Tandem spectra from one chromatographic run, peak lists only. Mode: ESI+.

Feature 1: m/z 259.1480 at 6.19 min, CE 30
<peaks>
69.4828 0.480
73.4140 0.514
97.8787 0.549
168.0758 0.458
200.6822 1.000
</peaks>

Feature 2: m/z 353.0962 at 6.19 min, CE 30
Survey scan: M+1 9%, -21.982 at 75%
<peaks>
221.0420 0.015
230.1404 0.010
251.0531 0.090
353.0962 1.000
</peaks>

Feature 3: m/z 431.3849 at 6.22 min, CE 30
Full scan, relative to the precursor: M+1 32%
<peaks>
54.5303 0.907
62.1667 1.000
76.8819 0.851
107.0856 0.921
119.6381 0.884
154.8365 0.917
</peaks>

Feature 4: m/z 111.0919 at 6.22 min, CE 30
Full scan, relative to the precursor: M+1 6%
<peaks>
70.0653 0.204
111.0919 1.000
</peaks>

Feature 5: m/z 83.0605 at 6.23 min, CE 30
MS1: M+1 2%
<peaks>
56.0499 0.019
83.0605 1.000
</peaks>

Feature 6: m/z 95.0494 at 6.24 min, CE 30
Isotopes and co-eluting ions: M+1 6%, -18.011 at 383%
<peaks>
67.0545 0.162
95.0496 1.000
</peaks>

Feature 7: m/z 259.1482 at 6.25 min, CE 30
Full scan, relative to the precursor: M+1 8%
<peaks>
58.7940 0.634
68.0455 0.687
70.5497 0.574
76.4113 0.544
124.2698 0.617
200.6834 1.000
</peaks>

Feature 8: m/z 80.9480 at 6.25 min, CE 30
<peaks>
54.0344 0.526
65.9939 0.595
68.0604 0.388
70.9382 0.422
79.0544 0.454
80.9480 1.000
</peaks>

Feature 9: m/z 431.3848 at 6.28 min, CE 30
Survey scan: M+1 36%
<peaks>
66.0603 0.826
173.1716 1.000
195.2156 0.950
218.8712 0.942
388.7648 0.986
</peaks>

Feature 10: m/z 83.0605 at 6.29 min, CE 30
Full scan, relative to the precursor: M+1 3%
<peaks>
56.0498 0.017
83.0605 1.000
</peaks>

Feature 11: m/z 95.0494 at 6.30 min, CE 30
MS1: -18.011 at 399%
<peaks>
67.0545 0.169
95.0493 1.000
</peaks>

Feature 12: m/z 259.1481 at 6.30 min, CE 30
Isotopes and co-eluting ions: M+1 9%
<peaks>
51.7624 0.525
52.8044 0.464
55.3356 0.450
57.5397 0.529
64.1578 0.578
65.1977 0.480
65.5634 0.509
92.9235 0.471
93.0225 0.506
146.7215 0.540
200.6740 1.000
</peaks>

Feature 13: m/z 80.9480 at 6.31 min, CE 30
<peaks>
54.0342 0.410
80.9477 1.000
</peaks>

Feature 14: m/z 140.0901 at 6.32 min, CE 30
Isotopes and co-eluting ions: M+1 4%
<peaks>
96.0444 0.017
97.0842 0.068
113.0791 0.026
140.0900 1.000
</peaks>

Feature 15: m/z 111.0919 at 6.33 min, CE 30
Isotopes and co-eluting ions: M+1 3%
<peaks>
70.0653 0.230
111.0919 1.000
</peaks>

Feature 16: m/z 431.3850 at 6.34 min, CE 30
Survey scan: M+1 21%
<peaks>
108.5407 0.483
111.2888 0.484
121.4241 0.500
139.5827 0.603
187.8011 0.566
192.4040 0.603
201.2617 1.000
219.7272 0.583
232.8563 0.543
</peaks>

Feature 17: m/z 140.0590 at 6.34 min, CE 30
<peaks>
95.0686 0.083
97.0841 1.000
113.0791 0.265
</peaks>

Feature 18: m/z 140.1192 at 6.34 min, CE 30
<peaks>
97.0841 1.000
113.0791 0.310
</peaks>

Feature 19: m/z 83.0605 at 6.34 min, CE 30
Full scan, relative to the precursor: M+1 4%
<peaks>
56.0498 0.020
83.0605 1.000
</peaks>

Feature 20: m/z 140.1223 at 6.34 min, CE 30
<peaks>
95.0685 0.077
97.0841 1.000
113.0790 0.282
</peaks>

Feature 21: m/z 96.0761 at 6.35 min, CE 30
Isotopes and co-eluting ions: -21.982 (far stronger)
<peaks>
54.0338 0.889
61.0648 1.000
</peaks>

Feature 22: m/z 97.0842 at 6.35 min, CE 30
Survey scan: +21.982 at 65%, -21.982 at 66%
<peaks>
70.9862 0.021
97.0841 1.000
</peaks>

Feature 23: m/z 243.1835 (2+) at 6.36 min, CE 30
<peaks>
53.3487 0.045
53.9028 0.044
62.0602 0.090
102.0917 1.000
103.9373 0.050
111.5822 0.046
123.1169 0.257
144.7967 0.053
188.7532 0.046
198.1856 0.056
216.9139 0.054
224.3182 0.046
224.9623 0.073
228.2780 0.050
243.1841 0.668
302.1960 0.464
457.8388 0.049
</peaks>

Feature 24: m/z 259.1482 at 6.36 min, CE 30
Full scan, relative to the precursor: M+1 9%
<peaks>
53.6745 0.604
69.7122 0.546
71.6470 0.606
77.4981 0.668
91.6405 0.654
95.5608 0.617
117.0595 0.610
138.1100 0.680
139.3115 0.639
202.6239 1.000
214.3503 0.628
</peaks>

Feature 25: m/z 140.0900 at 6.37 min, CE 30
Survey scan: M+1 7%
<peaks>
97.0842 0.068
113.0792 0.025
140.0901 1.000
</peaks>

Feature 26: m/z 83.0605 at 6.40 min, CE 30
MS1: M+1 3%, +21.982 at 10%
<peaks>
56.0499 0.025
83.0605 1.000
</peaks>

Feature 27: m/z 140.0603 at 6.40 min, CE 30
<peaks>
95.0686 0.072
97.0842 1.000
113.0792 0.284
140.0639 0.137
</peaks>

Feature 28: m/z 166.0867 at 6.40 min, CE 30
<peaks>
124.0871 0.028
166.0866 1.000
</peaks>

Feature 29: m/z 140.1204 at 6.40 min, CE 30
<peaks>
97.0842 1.000
113.0790 0.312
</peaks>

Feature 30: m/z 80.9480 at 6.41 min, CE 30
<peaks>
54.0342 0.283
80.9479 1.000
</peaks>

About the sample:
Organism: Homo sapiens
Acquired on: Thermo Q Exactive Plus Orbitrap
Sample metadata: method: HILIC, positive mode; time: time point 1; material: jejunum lumen supernatant; factor: Time point 1
Dataset: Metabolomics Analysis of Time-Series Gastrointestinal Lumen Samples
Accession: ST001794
